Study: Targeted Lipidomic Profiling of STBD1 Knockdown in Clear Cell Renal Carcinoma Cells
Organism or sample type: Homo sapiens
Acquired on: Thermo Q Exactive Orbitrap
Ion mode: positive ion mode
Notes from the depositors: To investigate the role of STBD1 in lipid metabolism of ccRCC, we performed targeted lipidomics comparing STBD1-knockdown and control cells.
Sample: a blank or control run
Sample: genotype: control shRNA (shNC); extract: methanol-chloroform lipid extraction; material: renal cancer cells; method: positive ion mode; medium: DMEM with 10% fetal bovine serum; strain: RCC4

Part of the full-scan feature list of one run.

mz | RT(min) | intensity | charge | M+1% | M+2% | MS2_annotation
1306.1375 | 8.89 | 2.4e6 | 1 | 77 | 30 |
774.5890 | 8.89 | 2.2e6 | - | - | - |
1199.7721 | 8.89 | 1.9e6 | 1 | 68 | 28 |
271.3118 | 8.89 | 1.6e6 | - | - | - |
495.5261 | 8.89 | 1.5e6 | 1 | 37 | - |
766.5740 | 8.89 | 1.3e6 | 1 | 35 | - | C44H81NO7P+
751.6004 | 8.89 | 8.4e5 | - | - | - |
632.6691 | 8.89 | 7.8e5 | - | - | - |
716.5586 | 8.89 | 7.0e5 | 1 | 41 | - | C40H78NO7P [M+H]+
1501.1308 | 8.89 | 5.8e5 | 1 | 88 | - |
553.5296 | 8.91 | 1.8e7 | 1 | 37 | 9 |
746.5696 | 8.91 | 1.0e7 | 1 | 44 | 9 | C41H80NO8P [M+H]+
1084.0701 | 8.91 | 7.6e6 | 1 | 68 | 24 |
512.5311 | 8.91 | 4.8e6 | - | - | - |
530.5416 | 8.91 | 2.7e6 | - | - | - |
552.5232 | 8.91 | 1.5e6 | - | - | - |
753.7049 | 8.91 | 7.2e5 | - | - | - |
569.5042 | 8.91 | 7.1e5 | 1 | 29 | - |
618.6522 | 8.91 | 6.0e5 | 1 | 42 | - |
575.5860 | 8.91 | 6.0e5 | - | - | - |
692.5590 | 8.94 | 4.2e6 | 1 | 36 | 9 | C38H79NO7P+
702.5878 | 8.94 | 2.5e6 | 1 | 42 | - |
774.5437 | 8.94 | 1.1e6 | 1 | 31 | - |
768.5504 | 8.94 | 1.1e6 | 1 | 42 | - |
810.6003 | 8.96 | 3.1e6 | 1 | 51 | 13 | C46H84NO8P [M+H]+
724.5698 | 8.96 | 2.6e6 | 1 | 44 | - |
843.5828 | 8.96 | 2.0e6 | - | - | - |
742.5378 | 8.96 | 9.8e5 | 1 | 44 | 12 |
1478.1802 | 8.96 | 5.1e5 | - | - | - |
714.5418 | 8.96 | 4.7e5 | 1 | 45 | - |
832.5831 | 8.99 | 7.1e5 | 1 | 43 | - | C46H84NO8P [M+Na]+
629.5504 | 9.01 | 5.8e5 | 1 | 40 | - |
772.5850 | 9.04 | 4.0e6 | 1 | 45 | - | C43H82NO8P [M+H]+
794.5674 | 9.04 | 9.6e5 | 1 | 51 | 28 | C43H82NNaO8P+
766.5384 | 9.07 | 1.8e6 | 1 | 46 | - |
711.5667 | 9.15 | 3.2e6 | 1 | 40 | 10 |
768.5900 | 9.15 | 2.3e6 | 1 | 47 | - | C44H82NO7P [M+H]+
790.5723 | 9.15 | 7.9e5 | - | - | - |
605.5507 | 9.20 | 2.9e6 | 1 | 43 | 10 | C39H74O5 [M+H-H2O]+
718.5747 | 9.20 | 2.7e6 | 1 | 46 | 12 | C40H80NO7P [M+H]+
794.6059 | 9.20 | 2.0e6 | 1 | 51 | 15 | C46H84NO7P [M+H]+
740.5567 | 9.20 | 8.6e5 | 1 | 48 | - |
887.5623 | 9.20 | 8.0e5 | 1 | 52 | 15 |
865.5806 | 9.20 | 7.4e5 | 1 | 47 | 14 |
882.6065 | 9.20 | 5.8e5 | 1 | 56 | 17 |
724.5277 | 9.23 | 5.8e6 | 1 | 46 | 11 |
746.5101 | 9.23 | 9.1e5 | 1 | 47 | - |
816.5882 | 9.23 | 7.6e5 | 1 | 50 | - |
798.6000 | 9.23 | 4.7e5 | 1 | 56 | - | C45H85NO8P+
834.6009 | 9.26 | 2.0e6 | 1 | 53 | - | C48H84NO8P [M+H]+
856.5833 | 9.26 | 7.1e5 | 1 | 48 | - | C48H84NNaO8P+
459.3023 | 9.26 | 5.8e5 | 1 | 28 | - |
750.5434 | 9.29 | 3.3e6 | 1 | 47 | - |
772.5263 | 9.29 | 5.8e5 | 1 | 52 | - | C43H76NNaO7P+
731.6065 | 9.34 | 1.0e6 | 1 | 46 | 12 | SM 36:1;O2, C41H83N2O6P [M+H]+
824.5391 | 9.37 | 7.4e5 | 1 | 49 | 12 |
858.5980 | 9.37 | 6.1e5 | 1 | 61 | - |
631.5665 | 9.37 | 4.5e5 | 1 | 51 | - | C41H76O5 [M+H-H2O]+
756.5516 | 9.39 | 3.9e6 | 1 | 48 | - |
734.5695 | 9.42 | 1.9e7 | 1 | 46 | 11 |
744.5903 | 9.42 | 2.0e6 | 1 | 45 | 12 |
850.5548 | 9.45 | 1.4e6 | 1 | 55 | 14 |
726.5426 | 9.45 | 1.1e6 | 1 | 45 | 17 |
782.5669 | 9.47 | 1.9e7 | 1 | 43 | 11 | C42H82NNaO8P+
610.1843 | 9.47 | 1.1e7 | 1 | 56 | 38 |
790.5590 | 9.47 | 4.4e6 | 1 | 52 | 58 |
862.6324 | 9.47 | 2.5e6 | 1 | 54 | 17 | PC 42:6, C50H88NO8P [M+H]+
1542.1458 | 9.47 | 2.3e6 | 1 | 86 | 53 |
752.5587 | 9.47 | 1.4e6 | 1 | 40 | 10 | C43H79NO7P+
783.0695 | 9.47 | 1.1e6 | 1 | 14 | - |
798.5405 | 9.47 | 1.1e6 | 1 | 51 | 21 |
1162.3574 | 9.47 | 6.3e5 | 2 | 153 | - |
1494.1476 | 9.47 | 6.3e5 | 1 | 78 | 40 |
700.5278 | 9.47 | 5.8e5 | 1 | 41 | - |
760.5853 | 9.50 | 1.9e8 | 1 | 47 | 13 | C42H82NO8P [M+H]+
1520.1638 | 9.50 | 3.8e6 | 1 | 105 | 48 |
812.5421 | 9.50 | 4.7e5 | 1 | 43 | 38 |
605.5499 | 9.52 | 1.0e6 | 1 | 42 | 9 | C39H73O4+
520.5090 | 9.55 | 8.4e6 | 1 | 39 | 9 | Cer 34:1;O2, C34H67NO3 [M+H-H2O]+
538.5196 | 9.55 | 5.4e6 | 1 | 38 | 8 | Cer 34:1;O2, C34H67NO3 [M+H]+
810.5994 | 9.55 | 5.1e6 | 1 | 55 | - |
1546.1796 | 9.55 | 1.8e6 | 1 | 89 | 44 |
494.5659 | 9.55 | 1.3e6 | 1 | 37 | - |
1320.0808 | 9.55 | 5.9e5 | 1 | 81 | - |
706.5735 | 9.55 | 5.5e5 | 1 | 44 | - |
1175.3659 | 9.55 | 5.1e5 | 2 | 111 | - |
786.6007 | 9.57 | 8.6e7 | 1 | 50 | 13 | C44H85NO8P+
560.5015 | 9.57 | 3.7e6 | 1 | 30 | - |
538.5923 | 9.57 | 1.8e6 | 1 | 38 | - |
1568.1628 | 9.57 | 1.0e6 | 1 | 102 | 50 |
795.5752 | 9.57 | 6.3e5 | 2 | 79 | - |
1572.1963 | 9.57 | 5.3e5 | 1 | 115 | 56 |
808.5827 | 9.60 | 1.2e7 | 1 | 48 | - |
836.6164 | 9.60 | 2.5e6 | 1 | 50 | 16 |
794.6293 | 9.60 | 1.3e6 | 1 | 56 | - |
832.5836 | 9.60 | 6.7e5 | 1 | 54 | - | C46H84NO8P [M+Na]+
816.6101 | 9.60 | 5.3e5 | 1 | 55 | - |
750.5423 | 9.62 | 2.0e6 | 1 | 48 | - |
876.5706 | 9.62 | 1.4e6 | 1 | 44 | 15 |
770.6060 | 9.62 | 1.3e6 | 1 | 43 | 10 |
824.5578 | 9.62 | 7.4e5 | 1 | 44 | 28 | C44H84KNO8P+
612.5927 | 9.65 | 1.7e6 | 1 | 49 | - |
732.5903 | 9.65 | 6.3e5 | 1 | 52 | - | C41H82NO7P [M+H]+
750.5866 | 9.71 | 1.6e6 | 1 | 46 | 11 |
728.6038 | 9.71 | 5.4e5 | 1 | 41 | - | HexCer 36:1;O2, C42H81NO8 [M+H]+
726.5426 | 9.73 | 7.1e5 | 1 | 37 | - |
718.5386 | 9.79 | 4.8e6 | 1 | 43 | 12 |
740.5206 | 9.79 | 7.9e5 | 1 | 45 | - |
748.5857 | 9.79 | 6.8e5 | 1 | 49 | - | PC 33:0, C41H82NO8P [M+H]+
834.5986 | 9.79 | 6.5e5 | 1 | 56 | - |
733.6224 | 9.79 | 6.4e5 | 1 | 45 | - | SM 36:0;O2, C41H85N2O6P [M+H]+
812.6166 | 9.81 | 2.4e6 | 1 | 49 | 14 | PC 38:3, C46H86NO8P [M+H]+
1466.9101 | 9.81 | 5.6e5 | 1 | 109 | 73 |
1488.8932 | 9.81 | 5.4e5 | 1 | 96 | 36 |
531.4982 | 9.81 | 4.7e5 | 2 | 77 | - |
663.4540 | 9.84 | 1.0e8 | 1 | 44 | 11 |
764.5743 | 9.84 | 7.6e7 | 1 | 53 | 13 |
750.5586 | 9.84 | 3.8e7 | 1 | 51 | 15 |
685.4356 | 9.84 | 1.3e7 | 1 | 48 | 11 |
680.4804 | 9.84 | 1.2e7 | 1 | 50 | 12 |
707.4913 | 9.84 | 1.1e7 | 1 | 29 | - |
722.5288 | 9.84 | 7.8e6 | 1 | 48 | 11 |
736.5429 | 9.84 | 6.5e6 | 1 | 52 | 17 |
768.5539 | 9.84 | 5.5e6 | 1 | 55 | 14 |
694.4959 | 9.84 | 5.1e6 | 1 | 43 | 12 |
1342.9288 | 9.84 | 4.5e6 | 1 | 95 | 48 |
1347.8842 | 9.84 | 4.2e6 | 1 | 90 | 43 |
708.5128 | 9.84 | 3.7e6 | 1 | 61 | 14 |
721.5071 | 9.84 | 2.8e6 | - | - | - |
701.4096 | 9.84 | 2.0e6 | 1 | 40 | 14 |
607.3911 | 9.84 | 1.4e6 | 1 | 40 | - |
1326.9049 | 9.84 | 1.0e6 | - | - | - |
706.4955 | 9.84 | 8.4e5 | - | - | - |
778.5901 | 9.84 | 6.4e5 | 1 | 47 | - |
726.4628 | 9.84 | 5.8e5 | 1 | 35 | - |
790.5296 | 9.84 | 5.6e5 | 1 | 53 | - |
744.5540 | 9.86 | 1.4e7 | 1 | 47 | 12 |
794.5696 | 9.86 | 1.4e6 | 1 | 57 | - | C45H81NO8P+
603.5339 | 9.86 | 7.2e5 | 1 | 40 | - | C39H71O4+
766.5365 | 9.89 | 1.7e6 | 1 | 49 | - |
788.5180 | 9.89 | 6.9e5 | 1 | 43 | - |
562.5174 | 9.97 | 3.9e6 | 1 | 38 | 7 |
540.5354 | 9.97 | 3.4e6 | 1 | 39 | 8 |
740.5566 | 9.97 | 5.1e5 | 1 | 44 | - |
718.5745 | 9.99 | 1.6e6 | 1 | 47 | - | C40H80NO7P [M+H]+
820.6212 | 9.99 | 6.9e5 | 1 | 49 | - | PC O-40:6, C48H86NO7P [M+H]+
785.7719 | 9.99 | 5.8e5 | 1 | 57 | 17 |
568.5666 | 10.02 | 2.0e7 | 1 | 41 | 8 |
590.5485 | 10.02 | 4.7e5 | 1 | 39 | - |
776.5591 | 10.05 | 3.0e6 | 1 | 49 | - | C45H79NO7P+
798.5410 | 10.05 | 7.1e5 | 1 | 54 | 14 |
732.7455 | 10.07 | 3.1e6 | 1 | 50 | 14 |
744.5901 | 10.07 | 2.6e6 | 1 | 46 | - |
796.5829 | 10.07 | 9.0e5 | 1 | 54 | - |
774.6010 | 10.10 | 3.6e6 | 1 | 52 | 13 |
800.6167 | 10.13 | 1.6e6 | 1 | 53 | 14 | C45H86NO8P [M+H]+
752.6018 | 10.13 | 9.1e5 | - | - | - |
720.5906 | 10.21 | 5.5e6 | 1 | 45 | 10 | C40H83NO7P+
594.5826 | 10.21 | 2.9e6 | 1 | 42 | 10 |
742.5727 | 10.21 | 1.4e6 | 1 | 42 | - |
746.6063 | 10.26 | 1.0e7 | 1 | 48 | 12 |
768.5882 | 10.31 | 3.2e6 | 1 | 44 | - |
770.5693 | 10.31 | 6.3e5 | 1 | 52 | 12 |
796.6214 | 10.34 | 9.3e5 | 1 | 49 | - |
772.6219 | 10.37 | 2.1e6 | 1 | 46 | 10 | PC O-36:2, C44H86NO7P [M+H]+
724.5258 | 10.37 | 9.9e5 | 1 | 48 | - | C39H76NO7P [M+Na]+
732.5547 | 10.37 | 6.6e5 | 1 | 43 | - |
822.6374 | 10.37 | 5.1e5 | 1 | 47 | 14 | C48H88NO7P [M+H]+
746.5105 | 10.37 | 4.5e5 | 1 | 39 | - |
702.5438 | 10.39 | 4.9e6 | 1 | 45 | - |
752.5593 | 10.39 | 3.7e6 | 1 | 49 | 13 |
562.4553 | 10.39 | 1.0e6 | 2 | 71 | - |
794.6039 | 10.39 | 8.0e5 | 1 | 51 | - |
774.5420 | 10.39 | 7.2e5 | 1 | 44 | - |
684.2036 | 10.44 | 5.6e6 | 1 | 62 | 49 |
778.5749 | 10.44 | 1.5e6 | 1 | 49 | - |
728.5594 | 10.44 | 1.0e6 | 1 | 47 | - |
717.7350 | 10.47 | 3.2e6 | 1 | 51 | 13 |
704.5590 | 10.55 | 1.0e6 | 1 | 40 | 10 |
784.5838 | 10.58 | 1.7e6 | 1 | 47 | - |
762.6011 | 10.60 | 6.5e6 | 1 | 45 | 11 | C42H85NO8P+
754.5747 | 10.60 | 9.8e5 | 1 | 50 | 18 | C43H81NO7P+
780.5903 | 10.63 | 5.5e5 | 1 | 49 | - |
810.5986 | 10.65 | 9.8e6 | 1 | 48 | 13 | C44H86NNaO8P+
826.5726 | 10.65 | 7.6e5 | 1 | 51 | 18 | C44H86KNO8P+
811.6674 | 10.65 | 5.1e5 | 1 | 56 | 15 |
788.6169 | 10.68 | 3.7e7 | 1 | 50 | 13 | C44H86NO8P [M+H]+
814.6323 | 10.68 | 6.3e6 | 1 | 51 | 15 | C46H88NO8P [M+H]+
836.6143 | 10.68 | 1.6e6 | 1 | 47 | 14 |
878.5863 | 10.68 | 1.5e6 | 1 | 51 | 14 |
522.5976 | 10.71 | 6.8e7 | 1 | 41 | 8 |
588.5332 | 10.76 | 2.1e6 | 1 | 36 | 8 |
548.5406 | 10.76 | 9.0e5 | 1 | 41 | - | Cer 36:1;O2, C36H71NO3 [M+H-H2O]+
566.5512 | 10.76 | 6.3e5 | 1 | 37 | - | Cer 36:1;O2, C36H71NO3 [M+H]+
778.6173 | 10.89 | 1.2e6 | 1 | 49 | 13 |
1468.9270 | 10.89 | 6.6e5 | 1 | 75 | 38 |
754.5754 | 10.89 | 5.4e5 | 1 | 47 | - |
1490.9090 | 10.89 | 5.2e5 | 1 | 79 | 42 |
746.5706 | 10.92 | 1.1e7 | 1 | 45 | 12 |
768.5525 | 10.92 | 1.9e6 | 1 | 46 | 12 |
790.5335 | 10.92 | 8.6e5 | 1 | 45 | 13 |
605.5503 | 10.92 | 5.7e5 | 1 | 50 | 13 | C39H73O4+
772.5860 | 10.95 | 8.0e5 | 1 | 46 | - | C43H83NO8P+
640.6248 | 11.00 | 1.0e6 | 1 | 43 | 10 |
830.6491 | 11.00 | 7.1e5 | 1 | 55 | 17 |
610.5408 | 11.11 | 7.2e6 | 1 | 38 | 9 |
626.5147 | 11.11 | 7.3e5 | 1 | 37 | - |
609.5349 | 11.11 | 5.2e5 | - | - | - |
590.5494 | 11.16 | 4.8e5 | 1 | 38 | - |
1134.7895 | 11.22 | 4.9e5 | 1 | 70 | 23 |
1156.7714 | 11.22 | 4.9e5 | 1 | 63 | 27 |
607.6509 | 11.25 | 8.1e6 | 1 | 45 | 10 |
772.6220 | 11.27 | 5.3e5 | 1 | 48 | - | PC O-36:2, C44H86NO7P [M+H]+
651.6770 | 11.27 | 4.7e5 | 1 | 45 | 10 |
596.5984 | 11.39 | 7.9e6 | 1 | 42 | 9 |
748.6221 | 11.41 | 1.7e6 | 1 | 48 | 13 | C42H86NO7P [M+H]+
758.2223 | 11.47 | 4.1e6 | 1 | 71 | 57 |
593.6350 | 11.47 | 3.9e6 | 1 | 42 | 9 |
651.5539 | 11.47 | 5.5e5 | 1 | 42 | - |
774.6376 | 11.49 | 2.1e6 | 1 | 46 | 12 | C44H89NO7P+
994.7172 | 11.49 | 1.4e6 | 1 | 60 | 18 |
972.7354 | 11.49 | 1.1e6 | 1 | 65 | 22 |
796.6195 | 11.49 | 5.0e5 | 1 | 51 | - |
730.5751 | 11.52 | 2.4e6 | 1 | 46 | - |
752.5571 | 11.52 | 6.2e5 | 1 | 44 | - |
621.6662 | 11.55 | 1.9e6 | 1 | 44 | 10 |
968.7015 | 11.55 | 4.5e5 | 1 | 61 | - |
622.6139 | 11.57 | 2.0e6 | 1 | 40 | 9 |
591.4965 | 11.60 | 7.6e6 | 1 | 38 | 8 |
1160.0040 | 11.60 | 8.5e5 | 1 | 74 | 29 |
665.6925 | 11.63 | 4.5e5 | 1 | 44 | 14 |
813.6851 | 11.66 | 2.2e6 | 1 | 52 | 15 | C47H93N2O6P [M+H]+
835.6671 | 11.66 | 6.7e5 | 1 | 50 | 15 |
617.5121 | 11.68 | 3.2e6 | 1 | 44 | 10 | C37H70NaO5+
732.5902 | 11.68 | 7.5e5 | 1 | 48 | 12 |
667.5279 | 11.68 | 7.0e5 | 1 | 50 | 9 |
717.7351 | 11.71 | 1.1e7 | 1 | 51 | 14 |
787.6695 | 11.71 | 6.3e5 | 1 | 52 | 15 |
359.3709 | 11.73 | 1.2e6 | 2 | 49 | - |
643.5279 | 11.76 | 1.0e6 | 1 | 43 | 10 |
816.6487 | 11.79 | 8.1e5 | 1 | 51 | 14 | PC 38:1, C46H90NO8P [M+H]+
616.5644 | 11.92 | 6.4e5 | 1 | 45 | 8 |
635.6818 | 11.92 | 6.3e5 | 1 | 46 | 9 |
832.6642 | 11.95 | 8.0e6 | 1 | 54 | 16 |
810.6825 | 11.95 | 2.5e6 | 1 | 55 | 17 | HexCer 42:2;O2, C48H91NO8 [M+H]+
792.6716 | 11.95 | 1.1e6 | 1 | 56 | 18 |
463.4485 | 12.01 | 9.2e6 | 1 | 31 | 4 |
806.6486 | 12.01 | 3.9e6 | 1 | 50 | 14 |
784.6668 | 12.01 | 1.3e6 | 1 | 56 | 14 | HexCer 40:1;O2, C46H89NO8 [M+H]+
766.6561 | 12.01 | 6.1e5 | 1 | 51 | 15 |
668.5958 | 12.03 | 1.1e6 | 1 | 45 | 10 |
815.7013 | 12.09 | 7.2e5 | 1 | 49 | 13 | SM 42:1;O2, C47H95N2O6P [M+H]+
660.6780 | 12.20 | 1.5e6 | 1 | 49 | 12 |
812.6985 | 12.31 | 1.1e6 | 1 | 53 | 14 |
834.6802 | 12.34 | 2.4e6 | 1 | 56 | 16 |
1136.8049 | 12.34 | 5.2e5 | 1 | 71 | 27 |
1158.7865 | 12.34 | 4.5e5 | 1 | 62 | 25 |
808.6642 | 12.36 | 1.6e6 | 1 | 54 | 15 |
786.6823 | 12.36 | 7.8e5 | 1 | 51 | 15 | HexCer 40:0;O2, C46H91NO8 [M+H]+
832.2413 | 12.42 | 1.3e7 | 1 | 80 | 68 |
859.2519 | 12.42 | 2.2e6 | 1 | 81 | 64 |
820.6649 | 12.52 | 5.6e5 | 1 | 51 | - |
974.7517 | 12.61 | 1.2e6 | 1 | 61 | 20 |
996.7334 | 12.61 | 1.2e6 | 1 | 62 | 22 |
619.5276 | 12.69 | 1.2e7 | 1 | 41 | 9 |
624.6291 | 12.69 | 2.8e6 | 1 | 43 | 9 |
1216.0668 | 12.69 | 8.9e5 | 1 | 88 | 36 |
687.5145 | 12.69 | 4.5e5 | 1 | 42 | 13 |
647.4590 | 12.72 | 2.1e7 | 1 | 47 | 11 |
635.5015 | 12.72 | 5.3e5 | 1 | 46 | 11 |
645.5435 | 12.80 | 1.4e6 | 1 | 44 | 12 |
815.7010 | 12.83 | 9.6e5 | 1 | 53 | 15 | C47H96N2O6P+
670.6112 | 12.96 | 8.3e6 | 1 | 46 | 11 |
630.6188 | 12.96 | 3.3e6 | 1 | 44 | - | Cer 42:2;O2, C42H81NO3 [M+H-H2O]+
648.6294 | 12.96 | 3.2e6 | 1 | 47 | 12 | Cer 42:2;O2, C42H81NO3 [M+H]+
860.6959 | 12.96 | 5.1e5 | 1 | 58 | 15 |
686.5850 | 12.96 | 4.6e5 | 1 | 51 | 18 |
644.5956 | 13.02 | 2.7e6 | 1 | 41 | 10 |
604.6031 | 13.02 | 1.3e6 | 1 | 43 | 10 | Cer 40:1;O2, C40H79NO3 [M+H-H2O]+
834.6798 | 13.04 | 1.1e7 | 1 | 53 | 16 |
812.6979 | 13.04 | 4.6e6 | 1 | 55 | 16 | HexCer 42:1;O2, C48H93NO8 [M+H]+
794.6871 | 13.04 | 2.1e6 | 1 | 53 | 14 |
622.6138 | 13.04 | 1.1e6 | 1 | 43 | - | Cer 40:1;O2, C40H79NO3 [M+H]+
789.8041 | 13.04 | 7.4e5 | 1 | 54 | 19 |
632.6320 | 13.04 | 5.7e5 | 1 | 48 | 12 |
850.6552 | 13.04 | 5.2e5 | 1 | 59 | 26 |
670.6114 | 13.17 | 1.4e6 | 1 | 45 | - |
648.6296 | 13.17 | 5.4e5 | 1 | 38 | - |
630.6190 | 13.17 | 5.2e5 | 1 | 44 | - |
906.2604 | 13.20 | 1.8e7 | 1 | 87 | 77 |
933.2708 | 13.20 | 3.0e6 | 1 | 82 | 72 |
947.2867 | 13.20 | 5.8e5 | 1 | 89 | 99 |
565.6402 | 13.28 | 6.5e6 | 1 | 44 | 9 | C38H81N2+
672.6273 | 13.33 | 1.6e6 | 1 | 47 | 10 |
650.6454 | 13.33 | 1.4e6 | 1 | 47 | 22 |
646.6118 | 13.38 | 5.3e5 | 1 | 45 | 9 |
624.6299 | 13.38 | 5.2e5 | 1 | 46 | 12 |
836.6961 | 13.41 | 2.2e6 | 1 | 56 | 16 |
814.7144 | 13.41 | 1.2e6 | 1 | 52 | 14 |
658.6122 | 13.55 | 5.7e5 | 1 | 47 | 9 |
647.5592 | 13.74 | 3.7e6 | 1 | 42 | 10 |
482.9543 | 13.83 | 4.3e6 | 2 | 66 | - |
980.2790 | 13.93 | 1.6e7 | - | - | - |
981.2796 | 13.93 | 1.6e7 | 1 | 91 | 54 |
1007.2892 | 13.93 | 2.3e6 | 1 | 94 | 89 |
1022.3054 | 13.93 | 6.3e5 | 1 | 92 | 52 |
1021.3051 | 13.93 | 5.8e5 | - | - | - |
698.6421 | 13.96 | 4.7e5 | 1 | 45 | 15 |
672.6267 | 14.05 | 8.3e6 | 1 | 50 | 12 |
650.6449 | 14.05 | 4.0e6 | 1 | 45 | 11 | Cer 42:1;O2, C42H83NO3 [M+H]+
632.6344 | 14.05 | 3.9e6 | 1 | 46 | 12 |
830.6640 | 14.05 | 4.8e5 | 1 | 65 | 18 |
1322.2659 | 14.05 | 4.4e5 | 1 | 91 | - |
674.6432 | 14.40 | 1.2e6 | 1 | 44 | 11 |
652.6613 | 14.40 | 1.1e6 | 1 | 44 | 11 |
1054.2980 | 14.59 | 1.3e7 | 1 | 103 | 104 |
1081.3083 | 14.59 | 1.8e6 | 1 | 96 | 92 |
1096.3247 | 14.59 | 5.1e5 | 1 | 96 | 65 |
1095.3240 | 14.62 | 4.6e5 | - | - | - |
533.5273 | 14.98 | 3.6e6 | 1 | 36 | 6 |
1128.3172 | 15.09 | 1.4e7 | 1 | 112 | - |
1155.3273 | 15.09 | 1.5e6 | 1 | 108 | 108 |
1169.3425 | 15.09 | 4.7e5 | 1 | 114 | - |
747.8064 | 15.11 | 8.9e5 | 1 | 59 | 15 |
550.5925 | 15.39 | 1.1e6 | 1 | 42 | - |
1202.3357 | 15.44 | 9.1e6 | 1 | 118 | - |
885.6730 | 15.44 | 2.0e6 | 1 | 64 | 23 |
880.7178 | 15.44 | 1.7e6 | 1 | 66 | 21 |
863.6912 | 15.44 | 1.2e6 | 1 | 69 | 22 |
1230.3474 | 15.47 | 1.0e6 | 1 | 100 | 72 |
1229.3464 | 15.47 | 8.3e5 | - | - | - |
561.5582 | 15.68 | 1.2e6 | 1 | 35 | - |
775.8380 | 15.71 | 7.7e5 | 1 | 60 | 19 |
1277.3562 | 15.74 | 9.0e6 | 1 | 111 | 83 |
1276.3554 | 15.74 | 7.1e6 | - | - | - |
1303.3665 | 15.74 | 5.8e5 | 1 | 123 | - |
1283.3514 | 15.74 | 5.4e5 | - | - | - |
794.7235 | 15.93 | 1.1e6 | 1 | 54 | 16 |
799.6788 | 15.93 | 8.2e5 | 1 | 58 | 16 |
768.7079 | 15.93 | 5.8e5 | 1 | 53 | - |
773.6632 | 15.93 | 4.8e5 | 1 | 52 | - |
1351.3750 | 15.96 | 6.0e6 | 1 | 111 | 85 |
820.7391 | 15.96 | 7.9e5 | 1 | 56 | 20 | TG 48:2, C51H94O6 [M+NH4]+
825.6944 | 15.96 | 5.4e5 | 1 | 59 | 17 |
1350.3744 | 15.98 | 4.4e6 | - | - | - |
846.7549 | 16.01 | 5.1e5 | 1 | 59 | 20 | TG 50:3, C53H96O6 [M+NH4]+
719.5740 | 16.04 | 5.5e5 | - | - | - |
872.7708 | 16.06 | 6.6e5 | 1 | 55 | 22 |
877.7258 | 16.06 | 4.8e5 | 1 | 57 | 18 |
922.7864 | 16.09 | 6.6e5 | 1 | 62 | - | C59H100O6 [M+NH4]+
603.5350 | 16.09 | 4.5e5 | 1 | 40 | - | C39H72O5 [M+H-H2O]+
803.8692 | 16.17 | 6.3e6 | 1 | 61 | 18 |
1424.3922 | 16.17 | 2.8e6 | 1 | 134 | - |
929.7571 | 16.23 | 7.6e5 | 1 | 58 | - |
950.8174 | 16.23 | 4.9e5 | 1 | 77 | - | TG 58:7, C61H104O6 [M+NH4]+
924.8019 | 16.25 | 1.2e6 | 1 | 66 | - | TG 56:6, C59H102O6 [M+NH4]+
898.7855 | 16.25 | 1.1e6 | 1 | 60 | - |
829.7985 | 16.28 | 3.0e8 | 1 | 56 | 17 |
834.7533 | 16.28 | 2.8e7 | 1 | 54 | 18 |
570.5473 | 16.28 | 2.2e7 | 1 | 41 | 8 |
828.7928 | 16.28 | 2.1e7 | - | - | - |
523.4721 | 16.28 | 7.8e6 | 1 | 38 | - |
913.8922 | 16.28 | 4.9e6 | 1 | 67 | 18 |
871.8459 | 16.28 | 4.5e6 | 1 | 60 | 17 |
1646.5190 | 16.28 | 4.3e6 | 1 | 123 | 66 |
899.8766 | 16.28 | 3.8e6 | 1 | 54 | 21 |
850.7280 | 16.28 | 2.6e6 | 1 | 50 | - |
856.8102 | 16.28 | 2.3e6 | - | - | - |
885.8610 | 16.28 | 2.2e6 | 1 | 69 | 21 |
843.8131 | 16.28 | 1.9e6 | 1 | 43 | 13 |
857.8288 | 16.28 | 1.9e6 | 1 | 69 | - |
833.7468 | 16.28 | 1.9e6 | - | - | - |
855.8123 | 16.28 | 9.1e5 | - | - | - |
892.7116 | 16.28 | 7.0e5 | 1 | 57 | 51 |
902.7419 | 16.28 | 6.6e5 | 1 | 88 | 56 |
415.2117 | 16.28 | 5.3e5 | - | - | - | C24H31O6+
269.2111 | 16.28 | 4.5e5 | - | - | - |
822.7547 | 16.31 | 1.3e7 | 1 | 52 | 22 | TG 48:1, C51H96O6 [M+NH4]+
848.7701 | 16.31 | 1.1e7 | 1 | 59 | 21 | TG 50:2, C53H98O6 [M+NH4]+
796.7391 | 16.31 | 5.7e6 | 1 | 58 | 21 | TG 46:0, C49H94O6 [M+NH4]+
569.5407 | 16.31 | 1.9e6 | - | - | - |
577.5198 | 16.31 | 9.9e5 | 1 | 30 | - | C37H69O4+
338.3417 | 16.31 | 8.2e5 | - | - | - | C22H43NO [M+H]+
549.4877 | 16.31 | 6.2e5 | - | - | - | C35H65O4+
801.6940 | 16.31 | 5.6e5 | 1 | 71 | - |
550.4908 | 16.31 | 4.8e5 | - | - | - |
874.7859 | 16.33 | 4.7e6 | 1 | 61 | 20 |
1498.4111 | 16.33 | 2.2e6 | 1 | 144 | - |
853.7257 | 16.33 | 1.9e6 | 1 | 59 | - |
827.7105 | 16.33 | 1.5e6 | 1 | 72 | - |
699.6651 | 16.33 | 9.2e5 | 1 | 49 | - |
764.5748 | 16.33 | 5.7e5 | - | - | - |
900.8018 | 16.36 | 1.9e6 | 1 | 70 | 24 |
879.7411 | 16.36 | 1.8e6 | 1 | 57 | 20 |
905.7566 | 16.38 | 8.8e5 | 1 | 62 | 25 |
862.7863 | 16.46 | 2.2e6 | 1 | 57 | 20 |
836.7704 | 16.46 | 1.8e6 | 1 | 58 | 17 | TG 49:1, C52H98O6 [M+NH4]+
867.7417 | 16.46 | 9.5e5 | 1 | 56 | 16 |
888.8019 | 16.46 | 8.5e5 | 1 | 71 | - | TG 53:3, C56H102O6 [M+NH4]+
841.7257 | 16.46 | 8.3e5 | 1 | 62 | 20 |
